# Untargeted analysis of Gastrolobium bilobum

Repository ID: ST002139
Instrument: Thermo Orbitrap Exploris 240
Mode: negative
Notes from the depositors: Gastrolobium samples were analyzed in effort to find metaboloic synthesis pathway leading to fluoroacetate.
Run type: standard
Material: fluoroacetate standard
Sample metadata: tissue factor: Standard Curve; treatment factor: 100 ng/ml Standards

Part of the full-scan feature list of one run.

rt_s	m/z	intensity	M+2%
162	68.002	1.1e5	-
162	191.946	4.8e4	-
162	64.946	3.3e4	-
162	203.074	2.7e4	-
162	596.775	2.4e4	-
162	362.875	3.9e4	-
162	239.903	3.2e4	-
162	164.928	3.0e4	-
162	156.895	2.7e4	-
162	508.805	2.6e4	-
162	227.055	5.3e4	-
162	187.942	3.4e4	-
162	159.894	3.1e4	-
162	182.860	2.9e4	-
163	112.015	3.0e4	-
163	247.960	2.9e4	-
163	134.047	2.8e4	-
163	386.878	3.0e4	-
163	234.832	3.5e4	-
163	378.845	3.0e4	-
163	192.928	3.0e4	-
163	212.882	2.7e4	-
163	236.759	4.0e4	-
163	207.976	3.7e4	-
164	144.992	2.9e4	-
164	203.074	2.8e4	-
164	112.999	2.9e4	-
164	580.802	3.1e4	-
164	180.862	6.4e4	-
164	80.002	3.7e4	-
164	194.989	2.4e4	-
164	271.166	3.5e4	-
164	112.015	2.9e4	-
164	182.999	7.4e4	-
164	100.905	7.0e4	-
164	346.978	2.6e4	-
165	182.978	8.1e4	-
165	226.927	3.2e4	-
165	389.876	3.2e4	-
165	121.016	3.1e4	-
165	227.060	5.5e4	-
165	203.075	2.7e4	-
165	68.996	7.8e4	-
165	170.833	5.4e4	-
165	117.021	3.6e4	-
165	187.942	2.7e4	-
165	134.875	2.9e4	-
166	247.960	3.4e4	-
166	334.824	3.3e4	-
166	168.836	3.5e4	-
166	228.979	2.9e4	-
166	168.989	2.5e4	-
166	234.832	2.8e4	-
166	394.839	2.7e4	-
166	492.832	2.6e4	-
166	134.047	2.4e4	-
166	68.996	6.5e4	-
166	168.876	4.3e4	-
166	218.965	2.8e4	-
166	534.804	9.9e4	-
166	540.821	3.0e4	-
166	134.915	3.3e4	-
166	188.894	3.3e4	-
166	192.890	2.6e4	-
167	126.905	3.6e4	-
167	271.166	2.4e4	-
167	178.865	5.2e4	-
167	196.894	3.7e4	-
167	79.018	3.4e4	-
167	203.075	2.6e4	-
167	168.836	2.5e4	-
167	264.882	2.4e4	-
167	203.074	2.7e4	-
167	206.966	2.6e4	-
167	182.999	7.7e4	-
167	464.821	3.5e4	-
167	64.946	2.9e4	-
168	110.934	4.3e4	-
168	524.849	4.0e4	-
168	96.020	4.1e4	-
168	192.933	3.4e4	-
168	147.939	3.0e4	-
168	135.043	4.5e4	-
168	82.028	4.0e4	-
168	256.921	3.2e4	-
168	191.928	4.3e4	-
168	326.852	3.2e4	-
168	168.989	2.6e4	-
168	182.860	3.0e4	-
168	162.893	3.5e4	-
168	192.928	2.8e4	-
168	82.972	2.4e4	-
168	68.996	7.9e4	-
169	100.905	7.7e4	-
169	226.966	3.0e4	-
169	164.928	2.4e4	-
169	210.898	2.7e4	-
169	387.842	3.7e4	-
169	168.990	2.6e4	-
169	227.061	4.7e4	-
169	187.942	2.6e4	-
169	187.889	2.6e4	-
169	334.824	3.8e4	-
169	203.075	2.7e4	-
169	134.875	2.7e4	-
170	191.932	8.3e4	-
170	297.827	2.5e4	-
170	247.960	3.3e4	-
170	508.804	2.8e4	-
170	168.836	2.8e4	-
170	82.029	2.7e4	-
170	96.020	3.6e4	-
170	203.074	3.1e4	-
170	188.894	3.1e4	-
170	502.857	3.0e4	-
170	394.839	2.5e4	-
170	136.872	2.4e4	-
171	191.928	4.4e4	-
171	192.928	2.5e4	-
171	128.960	4.3e4	-
171	337.876	2.7e4	-
171	182.999	6.5e4	-
171	134.875	3.1e4	-
171	144.943	7.4e4	-
171	100.905	8.0e4	-
171	68.996	8.0e4	-
171	275.880	3.5e4	-
171	191.855	2.8e4	-
172	122.023	3.1e4	-
172	464.822	3.2e4	-
172	184.890	2.7e4	-
172	160.038	4.3e4	-
172	182.999	7.1e4	-
172	227.055	5.1e4	-
172	230.949	2.8e4	-
172	288.937	2.7e4	-
172	161.885	5.0e4	-
172	121.039	3.1e4	-
172	236.759	3.1e4	-
173	172.831	3.2e4	-
173	147.939	3.1e4	-
173	337.876	2.6e4	-
173	218.965	2.4e4	-
173	378.918	2.4e4	-
173	176.960	2.8e4	-
173	394.839	2.7e4	-
173	68.996	6.4e4	-
173	239.903	4.5e4	-
173	207.051	3.7e4	-
173	318.798	5.4e4	-
173	338.860	3.7e4	-
174	337.861	8.3e4	-
174	203.075	2.6e4	-
174	184.890	2.5e4	-
174	336.821	3.8e4	-
174	187.942	3.0e4	-
174	334.824	2.5e4	-
174	102.949	1.6e5	-
174	328.827	1.1e5	-
174	134.047	4.0e4	-
174	135.043	3.9e4	-
174	118.016	3.3e4	-
174	344.979	3.1e4	-
174	100.905	6.8e4	-
174	179.981	5.9e4	-
174	216.877	2.7e4	-
175	334.864	1.1e5	-
175	68.996	8.1e4	-
175	162.893	3.2e4	-
175	208.977	5.6e4	-
175	96.020	4.4e4	-
175	210.950	7.9e4	-
175	227.054	5.3e4	-
175	248.961	4.1e4	-
175	362.875	3.5e4	-
175	308.864	1.1e5	-
175	126.905	3.9e4	-
175	353.849	1.2e5	-
175	182.860	3.3e4	-
176	100.905	7.3e4	-
176	212.882	4.5e4	-
176	256.964	3.8e4	-
176	68.996	7.8e4	-
176	188.933	1.6e5	-
176	102.949	1.6e5	-
176	68.002	1.0e5	-
176	232.952	8.2e4	-
176	96.970	8.0e4	-
176	227.059	6.2e4	-
176	298.835	6.1e4	-
176	271.166	2.5e4	-
176	258.951	1.3e5	-
176	136.984	6.0e4	-
176	205.923	4.9e4	-
176	236.759	3.6e4	-
176	334.824	2.4e4	-
176	68.996	7.8e4	-
176	82.972	3.7e4	-
176	170.833	3.6e4	-
176	280.938	1.0e5	-
